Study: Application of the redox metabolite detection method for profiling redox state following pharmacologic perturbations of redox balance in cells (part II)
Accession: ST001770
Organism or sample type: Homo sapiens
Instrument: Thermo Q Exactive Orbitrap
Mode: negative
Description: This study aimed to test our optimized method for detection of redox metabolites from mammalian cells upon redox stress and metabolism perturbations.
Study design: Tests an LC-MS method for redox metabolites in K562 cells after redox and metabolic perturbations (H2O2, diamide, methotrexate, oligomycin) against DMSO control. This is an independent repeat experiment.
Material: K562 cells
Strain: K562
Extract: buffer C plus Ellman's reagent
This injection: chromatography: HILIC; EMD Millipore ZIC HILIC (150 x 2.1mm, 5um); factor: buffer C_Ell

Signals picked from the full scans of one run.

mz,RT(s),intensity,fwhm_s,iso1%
781.584,143,5.7e4,13,-
138.020,145,6.8e5,24,-
129.051,145,2.6e5,9,-
107.991,145,1.7e5,15,-
203.002,145,1.7e5,11,-
128.072,145,8.6e4,15,-
749.538,145,6.9e4,15,-
105.022,145,6.7e4,15,-
854.597,145,5.6e4,9,-
169.087,147,1.0e5,30,-
125.024,147,1.0e5,13,-
182.082,147,8.4e4,19,-
224.986,147,6.9e4,4,-
892.576,147,6.6e4,9,-
234.158,147,6.1e4,13,-
249.150,147,6.1e4,13,-
834.589,147,6.0e4,13,-
224.083,147,5.6e4,6,-
172.992,149,7.2e5,9,-
178.984,149,2.2e5,15,-
149.001,149,1.7e5,9,-
206.082,149,1.6e5,22,-
148.024,149,1.3e5,60,-
164.036,149,9.5e4,15,-
96.977,149,5.7e4,19,-
151.040,152,5.7e5,13,-
195.066,152,4.2e5,13,10
136.017,152,1.5e5,11,-
223.980,152,7.1e4,22,-
429.023,152,5.7e4,26,-
173.082,152,5.6e4,39,-
277.145,152,5.5e4,6,-
200.003,154,1.4e5,11,-
171.012,154,1.4e5,9,-
225.077,154,8.6e4,15,-
779.569,154,7.2e4,9,-
227.140,154,7.0e4,18,-
84.009,154,6.2e4,19,-
179.992,156,2.5e5,69,-
120.009,156,1.6e5,28,-
74.991,156,1.4e5,45,-
459.328,156,1.3e5,70,-
549.951,156,1.2e5,19,-
490.882,156,1.2e5,16,-
187.098,156,1.1e5,47,-
389.987,156,8.9e4,14,-
137.036,156,7.5e4,19,-
185.155,156,6.8e4,17,-
182.010,156,6.3e4,11,-
93.001,156,6.2e4,9,-
178.928,156,5.5e4,17,-
131.072,158,2.3e5,17,-
179.000,158,1.8e5,24,-
165.056,158,1.7e5,24,-
381.982,158,1.6e5,12,-
92.022,158,8.2e4,45,-
370.084,158,8.0e4,15,-
103.999,158,6.9e4,15,-
159.103,158,6.8e4,9,-
116.929,160,8.9e5,58,-
513.156,160,3.0e5,39,28
74.025,160,1.5e5,19,-
235.171,160,1.5e5,44,22
214.049,160,9.2e4,15,-
124.994,160,8.8e4,15,-
832.612,160,6.5e4,22,-
191.020,160,6.0e4,9,-
139.023,160,5.6e4,17,-
126.012,162,7.6e5,6,-
83.014,162,2.0e5,9,-
76.970,162,1.9e5,93,-
210.023,162,1.8e5,11,-
135.045,162,1.1e5,30,-
220.147,162,8.2e4,5,-
520.072,162,7.9e4,15,-
241.145,162,6.5e4,6,-
121.998,162,6.4e4,13,-
845.580,162,5.9e4,11,-
253.145,162,5.7e4,11,-
158.082,165,5.0e5,17,14
122.995,165,3.8e5,75,-
100.986,165,3.7e5,93,-
195.004,165,3.2e5,69,-
128.009,165,2.9e5,9,-
179.000,165,2.8e5,24,-
220.179,165,2.4e5,97,-
181.991,165,1.9e5,71,-
135.002,165,1.0e5,39,-
171.067,165,1.0e5,47,-
166.985,165,9.0e4,30,-
221.946,165,9.0e4,8,-
241.120,165,8.6e4,15,-
126.905,165,7.8e4,11,-
348.978,165,7.7e4,6,-
380.065,165,6.8e4,10,-
98.025,165,6.5e4,13,-
413.943,165,6.3e4,19,-
81.046,167,8.1e5,84,-
220.065,167,2.6e5,14,2
178.984,167,2.6e5,13,-
